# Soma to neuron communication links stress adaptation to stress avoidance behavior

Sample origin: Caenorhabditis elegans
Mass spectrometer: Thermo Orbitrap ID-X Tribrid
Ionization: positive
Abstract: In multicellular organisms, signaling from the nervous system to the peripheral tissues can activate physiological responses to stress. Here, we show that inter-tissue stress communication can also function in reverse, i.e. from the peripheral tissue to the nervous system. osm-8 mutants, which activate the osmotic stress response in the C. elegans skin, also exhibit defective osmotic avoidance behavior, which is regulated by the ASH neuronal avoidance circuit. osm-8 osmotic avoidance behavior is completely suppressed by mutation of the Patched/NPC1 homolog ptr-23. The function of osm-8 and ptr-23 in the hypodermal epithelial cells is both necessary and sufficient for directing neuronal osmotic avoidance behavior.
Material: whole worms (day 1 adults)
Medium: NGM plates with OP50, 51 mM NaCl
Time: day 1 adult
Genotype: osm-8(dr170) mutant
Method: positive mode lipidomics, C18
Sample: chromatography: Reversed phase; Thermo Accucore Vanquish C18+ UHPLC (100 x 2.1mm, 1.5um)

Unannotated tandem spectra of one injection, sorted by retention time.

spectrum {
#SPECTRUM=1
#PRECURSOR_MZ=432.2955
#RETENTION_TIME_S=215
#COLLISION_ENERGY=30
70.6087:0.265;
88.1121:1.000;
119.0855:0.233;
180.4219:0.207;
184.0741:0.233
}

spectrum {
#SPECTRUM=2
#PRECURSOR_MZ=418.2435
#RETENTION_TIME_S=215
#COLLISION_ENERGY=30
88.1120:1.000;
184.0743:0.573;
187.1206:0.521;
216.0437:0.467;
266.3207:0.479;
383.7695:0.546
}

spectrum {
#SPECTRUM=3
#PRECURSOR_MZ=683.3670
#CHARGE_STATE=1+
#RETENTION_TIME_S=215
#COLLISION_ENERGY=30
184.0730:1.000;
231.1463:0.115;
286.0655:0.093;
346.7699:0.102;
474.2357:0.099;
501.3119:0.146;
581.2447:0.143;
582.2451:0.358;
638.3140:0.317
}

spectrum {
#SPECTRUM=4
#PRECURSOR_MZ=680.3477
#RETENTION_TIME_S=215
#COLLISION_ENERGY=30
184.0731:1.000;
185.0786:0.053;
197.8210:0.055;
274.6942:0.049;
518.9924:0.053;
525.1763:0.123;
581.2404:0.336;
634.4993:0.050;
637.3065:0.233
}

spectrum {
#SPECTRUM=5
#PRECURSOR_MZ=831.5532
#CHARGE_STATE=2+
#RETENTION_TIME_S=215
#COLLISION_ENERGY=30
184.0732:1.000;
184.1685:0.071;
185.0771:0.069;
831.5552:0.177
}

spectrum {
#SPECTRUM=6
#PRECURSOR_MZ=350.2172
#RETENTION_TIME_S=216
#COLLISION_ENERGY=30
50.9108:0.314;
89.0597:0.388;
97.0651:0.404;
109.0650:0.319;
151.0971:0.626;
184.0732:1.000
}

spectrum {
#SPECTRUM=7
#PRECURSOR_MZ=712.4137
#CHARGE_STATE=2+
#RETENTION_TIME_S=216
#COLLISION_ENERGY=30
159.0651:0.087;
184.0729:1.000;
202.1076:0.151;
216.1227:0.743;
298.2029:0.134;
463.7682:0.116;
605.3537:0.238;
605.8536:0.148;
712.4153:0.565;
1126.6284:0.142
}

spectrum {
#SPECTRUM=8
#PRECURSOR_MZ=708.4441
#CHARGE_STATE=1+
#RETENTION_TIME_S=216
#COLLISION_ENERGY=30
184.0732:1.000;
525.3555:0.064
}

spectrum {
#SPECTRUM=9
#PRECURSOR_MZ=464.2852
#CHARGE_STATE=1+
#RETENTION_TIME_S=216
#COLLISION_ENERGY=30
63.1545:0.118;
123.1168:0.178;
171.1382:1.000
}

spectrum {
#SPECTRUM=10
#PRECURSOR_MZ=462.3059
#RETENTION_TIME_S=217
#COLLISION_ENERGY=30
88.1120:1.000;
97.0647:0.614;
102.1281:0.553;
173.0001:0.397
}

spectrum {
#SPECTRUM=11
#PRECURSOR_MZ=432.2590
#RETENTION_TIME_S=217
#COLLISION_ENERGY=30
84.0045:0.300;
88.1121:1.000;
95.9608:0.279;
97.0650:0.304;
113.0602:0.331;
119.0856:0.587;
163.0091:0.275;
180.8180:0.279;
357.4293:0.252;
428.9957:0.278
}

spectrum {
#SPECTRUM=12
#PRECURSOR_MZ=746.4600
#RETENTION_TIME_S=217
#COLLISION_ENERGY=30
133.0865:0.043;
184.0731:1.000;
185.0772:0.042;
746.4492:0.069
}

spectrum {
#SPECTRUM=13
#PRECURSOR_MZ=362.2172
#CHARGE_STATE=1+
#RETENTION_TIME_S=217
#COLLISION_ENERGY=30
97.0647:0.423;
99.0438:1.000;
113.0594:0.410;
121.1476:0.291;
157.0865:0.291;
163.0264:0.271;
184.0731:0.350;
308.0291:0.279;
340.8186:0.272;
349.8835:0.292
}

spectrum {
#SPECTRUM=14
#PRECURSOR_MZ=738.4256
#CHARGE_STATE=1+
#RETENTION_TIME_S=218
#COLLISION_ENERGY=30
102.1276:1.000;
184.0732:0.483;
555.3674:0.104
}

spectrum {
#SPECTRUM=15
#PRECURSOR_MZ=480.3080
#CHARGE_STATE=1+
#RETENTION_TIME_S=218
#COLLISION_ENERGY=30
53.8639:0.196;
68.6172:0.181;
88.1126:0.238;
159.0331:0.169;
339.2889:1.000
}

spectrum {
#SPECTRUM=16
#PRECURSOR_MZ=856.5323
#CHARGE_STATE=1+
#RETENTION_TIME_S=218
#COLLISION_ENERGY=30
184.0732:1.000
}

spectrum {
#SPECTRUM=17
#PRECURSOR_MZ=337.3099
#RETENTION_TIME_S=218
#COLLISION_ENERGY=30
59.0495:0.499;
81.0700:0.612;
83.0855:0.557;
95.0856:0.708;
109.1012:1.000;
111.1167:0.585;
121.1018:0.692;
137.1330:0.557;
272.7307:0.514;
337.3129:0.738
}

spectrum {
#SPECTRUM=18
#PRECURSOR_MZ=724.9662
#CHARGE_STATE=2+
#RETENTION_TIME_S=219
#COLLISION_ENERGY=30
184.0732:0.501;
202.1071:0.168;
216.1229:0.480;
476.3175:0.102;
517.3560:0.122;
617.9066:0.167;
618.4078:0.113;
724.9664:1.000;
1151.7288:0.134;
1265.7620:0.157
}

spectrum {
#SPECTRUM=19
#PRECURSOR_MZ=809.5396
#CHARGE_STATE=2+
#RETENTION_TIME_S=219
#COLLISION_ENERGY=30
184.0732:0.453;
184.1695:0.343;
202.1076:0.144;
385.2704:0.227;
658.9458:0.257;
659.4474:0.195;
809.5402:1.000;
1151.7305:0.148;
1434.9102:0.157;
1435.9094:0.158
}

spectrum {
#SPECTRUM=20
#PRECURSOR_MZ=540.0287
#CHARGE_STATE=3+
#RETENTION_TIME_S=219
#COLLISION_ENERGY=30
202.1077:0.298;
334.7271:0.568;
335.2292:0.262;
375.7671:0.249;
476.3175:0.276;
540.0294:1.000;
585.3742:0.284;
717.9583:0.224;
718.4589:0.257;
868.5587:0.204
}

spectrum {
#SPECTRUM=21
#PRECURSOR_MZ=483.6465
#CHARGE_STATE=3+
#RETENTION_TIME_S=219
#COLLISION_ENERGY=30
202.1075:0.686;
216.1232:1.000;
284.1841:0.497;
284.6841:0.429;
334.7272:0.697;
391.7422:0.388;
412.2735:0.388;
412.6082:0.443;
483.6457:0.950;
485.2857:0.465
}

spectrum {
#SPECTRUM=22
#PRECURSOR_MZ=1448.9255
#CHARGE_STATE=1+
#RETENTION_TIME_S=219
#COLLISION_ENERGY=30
166.1587:0.103;
202.1073:0.078;
216.1228:0.183;
285.1812:0.085;
298.2010:0.127;
385.2694:0.124;
467.3496:0.077;
668.4511:0.086;
782.4816:0.081;
1448.9250:1.000
}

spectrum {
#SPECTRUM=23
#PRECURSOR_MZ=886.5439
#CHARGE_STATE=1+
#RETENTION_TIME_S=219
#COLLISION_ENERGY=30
184.0732:1.000
}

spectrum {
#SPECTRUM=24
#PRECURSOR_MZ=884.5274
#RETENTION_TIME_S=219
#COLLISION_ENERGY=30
184.0732:1.000
}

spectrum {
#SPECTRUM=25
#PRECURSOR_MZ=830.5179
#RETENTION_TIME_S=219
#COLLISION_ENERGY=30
184.0732:1.000
}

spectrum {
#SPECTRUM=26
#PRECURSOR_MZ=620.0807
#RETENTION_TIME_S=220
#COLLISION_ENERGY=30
123.1165:0.045;
184.0731:1.000;
202.1065:0.051
}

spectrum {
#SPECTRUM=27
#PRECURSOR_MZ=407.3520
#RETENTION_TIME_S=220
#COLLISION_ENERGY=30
88.0670:0.366;
88.1123:0.411;
89.0600:0.397;
132.0582:0.416;
184.0735:0.685;
389.3403:1.000
}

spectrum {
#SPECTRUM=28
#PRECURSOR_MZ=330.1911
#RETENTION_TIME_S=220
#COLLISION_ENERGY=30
60.9156:0.660;
88.1122:1.000;
96.0263:0.631;
120.0459:0.638
}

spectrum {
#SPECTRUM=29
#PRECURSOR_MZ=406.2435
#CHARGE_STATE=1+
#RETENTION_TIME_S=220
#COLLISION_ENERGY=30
102.0918:0.888;
123.1172:0.871;
184.0730:0.812;
202.1077:1.000
}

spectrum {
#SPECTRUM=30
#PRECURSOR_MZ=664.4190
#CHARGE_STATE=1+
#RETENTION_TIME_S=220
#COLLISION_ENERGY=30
184.0732:1.000;
185.0767:0.099
}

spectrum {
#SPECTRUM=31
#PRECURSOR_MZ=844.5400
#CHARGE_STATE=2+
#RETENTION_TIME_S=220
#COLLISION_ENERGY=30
166.1590:0.192;
184.0732:1.000;
202.1075:0.206;
216.1228:0.281;
285.1805:0.142;
298.2010:0.230;
312.7131:0.111;
341.2433:0.127;
423.3207:0.123;
844.5433:0.649
}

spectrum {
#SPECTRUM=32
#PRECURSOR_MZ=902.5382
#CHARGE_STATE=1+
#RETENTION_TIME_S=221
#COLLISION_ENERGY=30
184.0732:1.000
}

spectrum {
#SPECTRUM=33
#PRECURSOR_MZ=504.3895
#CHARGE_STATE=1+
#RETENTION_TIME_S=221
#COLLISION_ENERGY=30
59.0604:1.000;
78.4020:0.625;
88.1120:0.741;
135.1636:0.557;
139.4260:0.654;
202.4946:0.625
}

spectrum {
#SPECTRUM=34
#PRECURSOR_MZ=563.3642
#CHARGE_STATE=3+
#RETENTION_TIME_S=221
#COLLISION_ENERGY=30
202.1075:0.495;
216.1230:0.552;
284.6842:0.197;
312.7149:0.572;
341.2443:0.202;
391.7436:0.208;
485.2869:0.270;
491.9916:0.248;
492.3282:0.261;
563.3654:1.000
}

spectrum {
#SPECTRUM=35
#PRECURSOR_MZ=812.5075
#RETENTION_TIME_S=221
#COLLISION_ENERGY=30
184.0731:1.000;
812.5174:0.041
}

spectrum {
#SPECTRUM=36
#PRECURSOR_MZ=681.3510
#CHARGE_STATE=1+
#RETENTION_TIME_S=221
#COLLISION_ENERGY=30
102.0916:0.124;
184.0732:1.000;
185.0769:0.136;
525.1805:0.158;
526.1818:0.101;
581.2426:0.817;
582.2458:0.496;
585.9106:0.056;
637.3088:0.440;
638.3095:0.259
}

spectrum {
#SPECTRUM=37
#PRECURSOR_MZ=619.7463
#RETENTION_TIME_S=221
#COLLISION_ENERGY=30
123.1168:0.054;
184.0732:1.000;
202.1077:0.050
}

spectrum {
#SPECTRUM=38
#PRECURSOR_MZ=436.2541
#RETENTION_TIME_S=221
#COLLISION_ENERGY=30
52.7396:0.749;
58.8344:0.713;
83.8427:0.818;
156.6857:0.863;
163.4354:0.959;
178.7070:1.000;
251.6296:0.878;
355.4532:0.876;
426.2060:0.784
}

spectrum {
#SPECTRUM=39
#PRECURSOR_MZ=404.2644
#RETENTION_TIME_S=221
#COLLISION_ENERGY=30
88.1123:1.000;
200.8396:0.470;
281.9240:0.507;
394.9591:0.587
}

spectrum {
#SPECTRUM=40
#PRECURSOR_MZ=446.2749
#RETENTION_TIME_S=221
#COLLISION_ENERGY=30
86.7848:0.362;
88.1120:1.000;
96.9859:0.376;
270.7585:0.300
}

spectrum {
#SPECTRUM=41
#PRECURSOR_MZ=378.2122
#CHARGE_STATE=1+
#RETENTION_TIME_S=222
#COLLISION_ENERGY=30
57.0333:0.416;
73.0647:0.407;
97.0646:0.817;
99.0439:1.000;
123.0803:0.580;
184.0723:0.428;
230.9757:0.363;
292.3094:0.401;
368.0758:0.372
}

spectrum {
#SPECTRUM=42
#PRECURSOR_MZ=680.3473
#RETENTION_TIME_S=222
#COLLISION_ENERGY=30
184.0732:1.000;
337.0228:0.042;
393.0879:0.082;
525.1796:0.240;
581.1246:0.041;
581.2429:0.835;
637.3058:0.446
}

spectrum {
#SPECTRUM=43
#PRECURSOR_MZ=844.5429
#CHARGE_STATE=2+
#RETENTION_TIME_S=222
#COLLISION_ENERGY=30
166.1584:0.123;
184.0731:1.000;
202.1068:0.105;
216.1227:0.157;
285.1803:0.077;
298.2013:0.182;
312.7157:0.103;
636.9340:0.090;
844.5411:0.577;
1390.8734:0.087
}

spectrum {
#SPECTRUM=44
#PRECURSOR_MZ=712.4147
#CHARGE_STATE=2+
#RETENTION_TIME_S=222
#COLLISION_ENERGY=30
159.0646:0.042;
184.0733:1.000;
202.1065:0.049;
216.1237:0.099;
284.6842:0.069;
360.1653:0.107;
391.7458:0.062;
529.3504:0.128;
653.3425:0.195;
712.4199:0.263
}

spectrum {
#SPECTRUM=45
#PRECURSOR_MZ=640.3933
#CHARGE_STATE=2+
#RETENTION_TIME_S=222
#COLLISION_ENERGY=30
202.1072:0.199;
216.1228:1.000;
298.2008:0.198;
391.7440:0.231;
432.7818:0.208;
533.3322:0.358;
533.8345:0.145;
584.2506:0.320;
640.4016:0.554;
982.5847:0.268
}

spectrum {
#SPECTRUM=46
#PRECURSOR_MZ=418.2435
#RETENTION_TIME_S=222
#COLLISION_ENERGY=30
59.0601:1.000;
88.1120:0.679;
97.0654:0.625;
123.1173:0.505;
167.9782:0.587
}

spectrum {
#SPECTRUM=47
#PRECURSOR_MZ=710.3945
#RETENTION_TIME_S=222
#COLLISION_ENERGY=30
104.0014:0.076;
123.1174:0.100;
129.0022:0.078;
184.0735:1.000;
187.7967:0.097;
436.9041:0.081;
486.6753:0.079;
505.1516:0.077
}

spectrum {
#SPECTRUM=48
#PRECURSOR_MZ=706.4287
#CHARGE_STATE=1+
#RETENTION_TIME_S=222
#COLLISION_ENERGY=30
184.0732:1.000
}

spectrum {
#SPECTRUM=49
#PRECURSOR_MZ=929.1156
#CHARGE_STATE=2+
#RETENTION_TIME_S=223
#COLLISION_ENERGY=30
166.1591:0.139;
184.0733:0.601;
184.1700:0.206;
341.2442:0.180;
423.3237:0.094;
759.5008:0.100;
778.5167:0.096;
779.0161:0.113;
929.1182:1.000;
1434.9191:0.092
}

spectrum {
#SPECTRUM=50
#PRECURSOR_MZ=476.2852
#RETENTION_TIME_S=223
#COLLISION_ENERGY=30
83.0856:0.041;
117.0544:0.481;
265.2521:0.097;
339.2892:0.245;
381.3000:1.000
}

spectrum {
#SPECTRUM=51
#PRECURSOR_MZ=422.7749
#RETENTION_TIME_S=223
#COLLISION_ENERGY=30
78.1126:0.561;
95.0850:0.683;
109.1013:1.000;
123.0798:0.704;
127.9311:0.574;
132.1745:0.565;
137.1322:0.644;
202.1069:0.518;
210.9718:0.594;
278.8065:0.561
}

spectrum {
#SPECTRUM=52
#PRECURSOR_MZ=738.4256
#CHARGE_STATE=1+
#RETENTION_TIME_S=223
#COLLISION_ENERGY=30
102.1275:1.000;
184.0732:0.197
}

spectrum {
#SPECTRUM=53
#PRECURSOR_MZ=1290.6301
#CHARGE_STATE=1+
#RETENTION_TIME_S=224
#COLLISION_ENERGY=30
393.0864:0.046;
525.1797:0.202;
581.2428:1.000;
582.2473:0.079;
637.3055:0.966;
638.3086:0.099
}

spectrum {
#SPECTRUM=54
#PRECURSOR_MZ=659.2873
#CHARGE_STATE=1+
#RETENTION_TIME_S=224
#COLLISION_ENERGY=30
133.0854:0.043;
184.0732:1.000;
659.2900:0.119
}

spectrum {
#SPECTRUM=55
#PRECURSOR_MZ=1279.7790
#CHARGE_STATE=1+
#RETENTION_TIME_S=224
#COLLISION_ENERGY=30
166.1596:0.178;
216.1228:1.000;
285.1805:0.127;
298.2007:0.290;
499.3023:0.231;
581.3817:0.144;
782.4789:0.110;
864.5572:0.131;
1065.6661:0.171;
1279.7769:0.863
}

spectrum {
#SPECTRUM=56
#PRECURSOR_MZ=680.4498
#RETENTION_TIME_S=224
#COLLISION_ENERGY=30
184.0732:0.356;
337.0237:0.052;
393.0854:0.077;
469.1154:0.058;
525.1810:0.317;
581.2429:1.000;
582.2421:0.139;
637.3052:0.591;
638.3077:0.082
}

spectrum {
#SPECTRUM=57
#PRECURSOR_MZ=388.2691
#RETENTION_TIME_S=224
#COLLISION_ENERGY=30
50.0048:0.230;
88.1120:1.000;
96.8684:0.240;
200.7614:0.236;
222.8434:0.235;
237.0214:0.300;
299.3260:0.250;
378.1275:0.262
}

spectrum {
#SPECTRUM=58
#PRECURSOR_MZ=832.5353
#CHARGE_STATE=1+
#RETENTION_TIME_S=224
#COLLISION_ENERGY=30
184.0732:1.000;
832.5389:0.047
}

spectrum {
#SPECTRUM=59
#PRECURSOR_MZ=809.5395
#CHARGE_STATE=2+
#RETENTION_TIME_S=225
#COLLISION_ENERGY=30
184.0730:0.223;
184.1693:0.391;
385.2692:0.125;
517.3552:0.113;
617.9039:0.126;
658.9457:0.233;
659.4467:0.193;
759.4963:0.122;
809.5398:1.000;
1151.7361:0.132
}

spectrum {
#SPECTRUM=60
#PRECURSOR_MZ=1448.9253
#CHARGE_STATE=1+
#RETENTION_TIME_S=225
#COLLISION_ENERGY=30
166.1587:0.118;
184.1695:0.286;
216.1230:0.152;
285.1811:0.140;
298.2016:0.124;
385.2700:0.104;
499.3012:0.111;
668.4486:0.080;
1147.7301:0.083;
1448.9266:1.000
}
